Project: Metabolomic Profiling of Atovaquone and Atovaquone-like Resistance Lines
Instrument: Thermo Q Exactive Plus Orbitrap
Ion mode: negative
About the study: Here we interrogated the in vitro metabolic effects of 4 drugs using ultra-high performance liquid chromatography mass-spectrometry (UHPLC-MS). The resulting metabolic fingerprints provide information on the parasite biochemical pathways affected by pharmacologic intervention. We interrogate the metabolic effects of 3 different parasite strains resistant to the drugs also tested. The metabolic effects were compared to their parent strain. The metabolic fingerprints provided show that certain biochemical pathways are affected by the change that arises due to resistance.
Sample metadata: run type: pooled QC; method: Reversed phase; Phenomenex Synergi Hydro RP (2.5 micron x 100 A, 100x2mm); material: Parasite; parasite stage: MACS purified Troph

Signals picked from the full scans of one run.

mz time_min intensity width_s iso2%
515.407 19.66 3.2e5 6 -
337.250 19.66 2.3e5 11 -
568.433 19.66 1.1e5 7 -
256.228 19.68 2.9e5 7 -
370.216 19.68 1.2e5 5 36
368.245 19.69 3.3e5 13 -
535.373 19.69 2.3e5 5 -
617.454 19.69 2.3e5 5 -
582.449 19.69 2.2e5 11 -
529.422 19.69 1.7e5 5 -
340.250 19.69 1.5e5 19 -
567.439 19.69 1.4e5 8 -
564.439 19.69 1.2e5 6 -
309.255 19.69 1.1e5 8 -
427.354 19.69 9.8e4 33 -
696.413 19.69 9.7e4 9 -
358.260 19.70 5.5e5 6 -
503.407 19.70 4.8e5 5 -
616.363 19.70 4.7e5 5 -
369.313 19.70 1.3e5 8 -
638.512 19.71 1.3e5 7 -
388.233 19.72 7.7e5 6 -
668.394 19.72 6.4e5 5 8
555.438 19.72 5.2e5 4 -
387.236 19.72 3.9e5 6 -
421.156 19.72 3.1e5 6 33
252.197 19.72 2.7e5 9 -
279.208 19.72 2.5e5 9 -
612.332 19.72 1.3e5 6 -
636.497 19.72 1.2e5 7 -
663.368 19.72 1.1e5 4 -
360.240 19.73 4.5e5 7 -
308.200 19.73 2.8e5 6 29
396.276 19.73 2.7e5 11 -
364.211 19.73 2.5e5 6 -
397.271 19.73 2.1e5 40 -
387.287 19.73 1.4e5 30 -
385.179 19.73 1.3e5 6 -
634.481 19.73 1.2e5 6 -
517.130 19.73 1.1e5 6 -
499.376 19.74 1.7e5 8 -
431.185 19.74 1.1e5 6 -
594.964 19.75 4.3e5 5 -
321.219 19.75 1.8e5 6 -
379.261 19.75 1.5e5 11 -
359.256 19.76 6.1e5 8 -
355.261 19.76 3.1e5 11 -
352.250 19.76 3.0e5 18 -
437.303 19.76 2.0e5 29 -
320.223 19.76 1.7e5 11 -
295.239 19.76 1.3e5 11 -
286.203 19.76 1.2e5 8 -
480.417 19.76 1.1e5 11 -
439.282 19.77 9.7e4 11 -
427.318 19.78 2.9e5 9 9
391.274 19.78 1.4e5 15 -
443.965 19.79 4.5e5 6 -
308.223 19.79 3.6e5 7 -
888.938 19.79 1.5e5 6 -
257.166 19.79 1.5e5 6 -
421.970 19.79 1.0e5 5 -
383.256 19.81 4.5e5 7 -
283.239 19.81 2.9e5 7 -
356.281 19.81 1.5e5 7 -
323.234 19.82 5.9e5 6 -
297.219 19.82 3.7e5 8 -
332.245 19.82 2.9e5 9 -
469.438 19.82 2.9e5 19 -
441.297 19.82 2.4e5 8 -
546.428 19.82 1.9e5 5 -
501.250 19.82 1.2e5 24 -
556.306 19.83 1.9e5 6 -
494.397 19.83 1.1e5 8 -
527.433 19.84 5.8e5 5 -
490.365 19.84 4.0e5 6 -
484.376 19.84 3.4e5 7 -
291.160 19.84 1.4e5 11 -
299.190 19.85 3.2e5 7 33
489.213 19.85 1.2e5 7 -
673.528 19.86 1.2e5 5 -
635.549 19.88 4.9e5 6 6
656.027 19.88 1.2e5 6 -
477.353 19.89 5.7e5 13 -
302.234 19.89 4.9e5 6 -
264.164 19.89 4.7e5 6 -
558.829 19.89 2.6e5 6 -
919.231 19.89 2.0e5 12 -
564.820 19.89 1.8e5 6 -
476.877 19.89 1.3e5 5 -
508.884 19.89 1.2e5 5 -
322.203 19.89 1.1e5 13 -
265.229 19.90 7.2e5 5 -
430.365 19.90 5.8e5 6 -
560.826 19.90 5.4e5 6 86
318.905 19.90 4.9e5 6 -
464.851 19.90 4.8e5 5 98
504.890 19.90 4.2e5 5 77
316.908 19.90 3.8e5 6 -
491.870 19.90 3.0e5 6 70
476.356 19.90 2.9e5 12 -
